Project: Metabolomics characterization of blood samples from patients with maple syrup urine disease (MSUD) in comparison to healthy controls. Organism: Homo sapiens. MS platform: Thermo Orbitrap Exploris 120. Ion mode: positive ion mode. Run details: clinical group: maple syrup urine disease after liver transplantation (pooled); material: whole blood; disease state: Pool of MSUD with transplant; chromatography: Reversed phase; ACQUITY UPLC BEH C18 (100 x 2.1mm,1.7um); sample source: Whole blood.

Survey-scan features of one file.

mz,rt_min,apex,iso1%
83.061,3.33,7.3e5,-
97.076,3.33,6.2e5,-
111.092,3.33,4.8e5,-
113.108,3.33,4.5e5,-
151.098,3.33,1.5e5,-
252.217,3.40,2.2e5,12
103.131,3.42,1.1e6,-
816.623,3.42,2.1e5,-
818.639,3.42,1.1e5,-
74.098,3.42,3.0e5,-
118.123,3.44,4.6e5,-
104.107,3.45,2.8e5,-
86.097,3.46,1.3e6,4
201.233,3.46,1.9e5,15
90.977,3.46,1.3e6,-
86.097,3.48,1.2e6,-
190.957,3.49,1.5e5,-
118.123,3.50,5.4e5,-
230.144,3.50,1.2e5,-
143.154,3.50,4.7e5,-
188.958,3.50,1.7e5,-
172.189,3.51,2.7e5,-
87.092,3.51,3.5e5,-
99.056,3.51,3.0e5,-
113.108,3.51,2.7e5,-
123.079,3.51,1.8e5,-
83.061,3.51,5.4e5,-
97.076,3.51,4.3e5,-
110.071,3.51,2.9e5,-
111.092,3.51,2.9e5,-
72.081,3.51,1.8e5,-
128.144,3.51,1.3e5,-
167.154,3.52,1.2e6,-
173.201,3.52,9.7e5,10
273.167,3.53,4.5e5,14
141.139,3.53,2.7e5,9
229.141,3.53,9.2e5,-
116.107,3.53,4.6e5,-
215.125,3.53,3.1e5,-
144.138,3.53,1.1e5,-
168.158,3.54,1.4e5,-
240.243,3.55,1.1e5,-
210.196,3.55,1.7e5,14
158.964,3.56,1.1e6,-
265.177,3.56,4.2e5,13
326.877,3.56,3.2e5,-
217.105,3.57,5.7e5,-
242.925,3.57,4.6e5,-
88.076,3.57,3.1e5,-
122.097,3.57,1.5e5,-
462.852,3.58,1.1e5,-
294.939,3.58,5.1e5,-
272.151,3.58,2.0e5,18
362.926,3.59,6.9e5,-
108.081,3.59,2.0e5,-
793.053,3.59,1.9e5,-
378.900,3.59,1.3e5,-
84.510,3.59,1.2e5,-
426.218,3.59,1.2e5,-
430.914,3.59,5.1e5,-
840.623,3.59,2.1e5,48
566.889,3.59,1.5e5,-
805.054,3.59,1.4e5,-
872.539,3.60,3.4e5,46
158.096,3.60,2.7e5,-
498.901,3.60,2.5e5,-
194.118,3.60,1.9e5,-
796.077,3.60,1.6e5,51
806.061,3.60,1.4e5,-
217.105,3.60,7.8e5,-
165.114,3.60,5.6e5,8
425.215,3.60,5.4e5,-
832.585,3.60,3.3e5,52
114.092,3.60,3.0e5,-
782.062,3.60,2.6e5,74
173.078,3.60,2.4e5,-
792.550,3.60,2.2e5,-
807.069,3.60,2.0e5,55
820.527,3.60,1.8e5,57
834.601,3.60,1.5e5,-
227.955,3.60,1.3e5,-
69.045,3.60,8.1e5,-
230.140,3.60,3.4e5,-
793.560,3.60,3.0e5,86
195.123,3.60,2.8e5,-
125.071,3.60,2.5e5,-
240.181,3.60,2.3e5,-
796.526,3.60,1.9e5,-
795.069,3.60,1.9e5,-
94.065,3.60,1.9e5,-
798.541,3.60,1.1e5,50
718.539,3.61,1.5e6,41
166.098,3.61,5.2e5,-
622.445,3.61,3.1e5,-
87.064,3.61,2.9e5,-
788.522,3.61,2.8e5,-
118.086,3.62,1.6e6,-
689.560,3.62,1.5e6,39
476.275,3.62,1.5e6,-
750.544,3.62,1.4e6,47
466.329,3.62,1.3e6,21
744.555,3.62,1.3e6,48
84.286,3.62,1.3e6,-
788.543,3.62,1.3e6,42
752.560,3.62,1.2e6,55
724.528,3.62,1.2e6,46
438.298,3.62,1.1e6,-
723.542,3.62,1.1e6,36
834.585,3.62,1.1e6,-
811.669,3.62,1.0e6,45
732.555,3.62,1.0e6,43
508.376,3.62,9.9e5,-
734.571,3.62,9.5e5,56
816.575,3.62,8.6e5,37
78.175,3.62,8.3e5,-
848.565,3.62,8.1e5,45
738.506,3.62,8.0e5,44
86.953,3.62,7.7e5,-
762.506,3.62,7.4e5,43
730.539,3.62,7.3e5,46
856.568,3.62,7.2e5,-
846.548,3.62,7.0e5,34
816.539,3.62,6.9e5,47
814.560,3.62,6.9e5,69
650.440,3.62,6.8e5,41
504.307,3.62,6.7e5,-
854.552,3.62,6.5e5,47
84.510,3.62,6.4e5,-
828.537,3.62,6.3e5,49
673.528,3.62,6.3e5,-
850.581,3.62,5.9e5,-
84.398,3.62,5.9e5,-
731.608,3.62,5.9e5,52
510.355,3.62,5.6e5,-
772.585,3.62,5.6e5,55
814.524,3.62,5.5e5,58
772.548,3.62,5.4e5,57
872.564,3.62,5.4e5,38
864.559,3.62,5.3e5,61
858.584,3.62,5.3e5,62
757.622,3.62,5.1e5,42
622.408,3.62,5.1e5,-
794.568,3.62,5.1e5,58
800.580,3.62,4.8e5,43
832.533,3.62,4.7e5,-
647.513,3.62,4.6e5,-
768.589,3.62,4.6e5,52
810.526,3.62,4.5e5,48
774.564,3.62,4.5e5,63
886.543,3.62,4.4e5,55
785.654,3.62,4.4e5,46
678.471,3.62,4.4e5,-
440.314,3.62,4.4e5,-
788.507,3.62,4.3e5,-
838.558,3.62,4.2e5,43
608.393,3.62,4.2e5,-
89.842,3.62,4.2e5,-
754.538,3.62,4.1e5,55
748.530,3.62,4.1e5,-
806.519,3.62,3.9e5,-
870.548,3.62,3.9e5,63
798.526,3.62,3.9e5,-
774.526,3.62,3.8e5,-
504.343,3.62,3.8e5,-
800.543,3.62,3.8e5,51
664.455,3.62,3.6e5,-
580.361,3.62,3.6e5,-
78.287,3.62,3.5e5,-
746.607,3.62,3.5e5,47
746.572,3.62,3.4e5,55
742.573,3.62,3.4e5,-
809.653,3.62,3.3e5,-
836.598,3.62,3.3e5,-
614.341,3.62,3.3e5,-
772.510,3.62,3.3e5,-
87.401,3.62,3.3e5,-
834.549,3.62,3.2e5,-
852.537,3.62,3.2e5,55
824.563,3.62,3.2e5,-
818.590,3.62,3.1e5,-
711.542,3.62,3.1e5,-
744.590,3.62,3.0e5,-
530.358,3.62,3.0e5,-
829.681,3.62,3.0e5,77
636.424,3.62,3.0e5,-
136.062,3.62,2.9e5,-
84.622,3.62,2.9e5,-
592.398,3.62,2.9e5,-
794.606,3.62,2.7e5,-
706.539,3.62,2.7e5,-
874.580,3.62,2.7e5,-
751.572,3.62,2.6e5,-
798.563,3.62,2.6e5,50
746.510,3.62,2.3e5,-
87.841,3.62,2.3e5,-
802.596,3.62,2.3e5,-
752.523,3.62,2.2e5,-
184.073,3.62,2.1e5,-
753.054,3.62,2.0e5,-
796.622,3.62,1.9e5,-
87.177,3.62,1.8e5,-
833.653,3.62,1.8e5,-
783.636,3.62,1.7e5,-
87.512,3.62,1.2e5,-
770.061,3.62,1.1e5,-
544.338,3.62,8.2e5,27
530.324,3.62,7.8e5,-
697.526,3.62,7.2e5,51
624.351,3.62,6.1e5,-
464.314,3.62,5.6e5,-
478.293,3.62,3.8e5,-
586.310,3.62,3.4e5,-
828.554,3.62,3.4e5,-
836.542,3.62,3.2e5,44
778.537,3.62,3.1e5,69
594.377,3.62,3.0e5,-
796.546,3.62,2.9e5,-
860.529,3.62,2.6e5,-
86.729,3.62,2.4e5,-
868.532,3.62,2.4e5,-
329.270,3.62,2.3e5,-
666.435,3.62,2.1e5,-
214.228,3.62,2.1e5,-
672.422,3.62,2.1e5,-
352.291,3.62,1.8e5,-
468.309,3.62,1.8e5,-
526.314,3.63,1.5e6,31
100.112,3.63,1.5e6,-
380.256,3.63,9.0e5,-
546.283,3.63,8.4e5,-
382.272,3.63,7.3e5,-
520.340,3.63,7.3e5,-
343.286,3.63,5.9e5,45
84.081,3.63,3.9e5,-
367.991,3.63,3.7e5,-
534.296,3.63,2.5e5,-
224.989,3.63,2.4e5,-
561.325,3.63,1.6e5,-
548.317,3.63,7.5e5,57
562.332,3.63,4.4e5,63
200.972,3.63,4.2e5,-
354.932,3.63,2.1e5,-
94.545,3.64,9.4e5,-
133.530,3.64,5.9e5,-
91.027,3.64,5.0e5,-
88.509,3.64,4.7e5,-
110.519,3.64,4.6e5,-
330.916,3.64,3.5e5,-
334.912,3.64,2.4e5,-
296.146,3.64,2.1e5,-
99.012,3.64,2.0e5,-
155.992,3.64,1.9e5,-
143.959,3.65,1.1e6,-
159.969,3.65,1.0e6,-
100.014,3.65,1.0e6,-
70.013,3.65,9.5e5,-
114.558,3.65,9.1e5,-
99.014,3.65,8.2e5,-
226.012,3.65,8.0e5,-
101.509,3.65,7.8e5,-
130.533,3.65,7.7e5,-
167.986,3.65,7.5e5,-
123.041,3.65,7.4e5,-
188.979,3.65,7.3e5,-
83.536,3.65,7.1e5,-
271.916,3.65,7.0e5,-
659.671,3.65,6.4e5,-
857.170,3.65,6.3e5,-
161.970,3.65,6.3e5,-
142.991,3.65,6.2e5,-
308.091,3.65,6.1e5,-
118.528,3.65,5.6e5,-
398.762,3.65,5.3e5,46
83.038,3.65,5.2e5,-
185.997,3.65,4.9e5,-
112.517,3.65,4.9e5,-
143.981,3.65,4.6e5,-
90.009,3.65,4.5e5,-
92.503,3.65,4.4e5,-
145.954,3.65,4.2e5,-
180.990,3.65,4.2e5,-
69.994,3.65,4.1e5,-
228.008,3.65,3.9e5,-
113.519,3.65,3.7e5,-
857.069,3.65,3.5e5,-
289.889,3.65,3.5e5,-
68.993,3.65,3.5e5,-
181.014,3.65,3.4e5,-
332.916,3.65,3.3e5,-
163.991,3.65,3.1e5,-
291.890,3.65,3.0e5,-
128.019,3.65,3.0e5,-
840.576,3.65,2.9e5,-
314.943,3.65,2.9e5,-
77.999,3.65,2.9e5,-
211.011,3.65,2.9e5,-
400.764,3.65,2.7e5,-
120.526,3.65,2.6e5,-
190.979,3.65,2.5e5,-
187.981,3.65,2.5e5,-
780.066,3.65,2.4e5,-
163.965,3.65,2.3e5,-
275.912,3.65,2.1e5,-
288.160,3.65,1.9e5,-
130.035,3.65,1.3e5,-
779.611,3.65,1.3e6,-
184.001,3.65,1.3e6,-
130.522,3.65,1.3e6,-
114.017,3.65,1.2e6,-
132.035,3.65,1.2e6,-
195.993,3.65,1.0e6,-
158.986,3.65,9.8e5,-
110.542,3.65,9.3e5,-
779.792,3.65,9.2e5,-
104.031,3.65,8.5e5,-
205.017,3.65,8.4e5,-
108.518,3.65,7.6e5,-
97.515,3.65,7.0e5,-
120.026,3.65,6.4e5,-
110.521,3.65,5.8e5,-
119.528,3.65,5.6e5,-
102.533,3.65,5.4e5,-
82.022,3.65,5.3e5,-
779.245,3.65,4.5e5,-
273.917,3.65,4.5e5,-
91.009,3.65,4.1e5,-
152.995,3.65,3.6e5,-
284.911,3.65,3.6e5,-
178.991,3.65,3.5e5,-
78.999,3.65,3.4e5,-
101.012,3.65,3.1e5,-
92.522,3.65,2.8e5,-
101.010,3.65,2.6e5,-
312.943,3.65,2.5e5,-
255.944,3.65,2.5e5,-
410.762,3.65,2.4e5,-
342.278,3.65,2.2e5,-
138.995,3.65,2.2e5,-
121.023,3.65,2.1e5,-
303.147,3.65,2.0e5,-
267.647,3.65,1.9e5,-
92.006,3.65,1.8e5,-
124.544,3.65,1.8e5,-
131.022,3.65,1.7e5,-
132.032,3.65,1.6e5,-
857.370,3.65,1.2e6,-
89.008,3.65,1.2e6,-
181.988,3.65,9.3e5,-
123.049,3.65,7.2e5,-
117.960,3.65,7.2e5,-
79.018,3.65,6.2e5,-
139.018,3.65,5.8e5,-
140.962,3.65,4.8e5,-
660.057,3.65,4.0e5,-
103.032,3.65,3.0e5,-
857.871,3.65,2.8e5,-
133.975,3.65,2.8e5,-
184.485,3.65,2.7e5,-
131.055,3.65,2.6e5,-
208.039,3.65,2.4e5,-
119.514,3.65,1.6e5,-
160.984,3.65,1.6e5,-
171.006,3.65,1.6e5,-
423.762,3.65,1.5e5,-
119.014,3.66,1.6e6,-
153.993,3.66,4.6e5,-
112.967,3.66,4.6e5,-
131.974,3.66,4.1e5,-
659.980,3.66,4.0e5,-
108.023,3.66,3.4e5,-
172.977,3.66,2.5e5,-
266.938,3.66,2.1e5,-
83.517,3.66,1.8e5,-
952.411,3.66,4.7e5,-
96.515,3.66,1.9e5,-
946.439,3.66,1.4e5,-
115.016,3.67,2.3e5,-
103.508,3.67,1.7e5,-
171.985,3.67,1.5e5,-
126.972,3.67,7.7e5,-
688.594,3.67,2.3e5,-
137.038,3.67,1.6e5,-
192.976,3.67,1.5e5,-
168.999,3.67,1.4e5,-
94.502,3.67,1.3e5,-
282.910,3.68,2.9e5,-
90.009,3.68,2.1e5,-
181.996,3.68,1.7e5,-
176.011,3.68,1.5e5,-
80.037,3.68,1.5e5,-
191.001,3.68,1.3e5,-
167.999,3.68,1.1e6,-
125.530,3.68,2.5e5,-
93.504,3.68,1.6e5,-
757.453,3.68,1.1e5,-
116.524,3.69,7.5e5,-
99.014,3.69,3.9e5,-
149.988,3.69,2.7e5,-
105.016,3.69,2.5e5,-
904.928,3.69,2.0e5,-
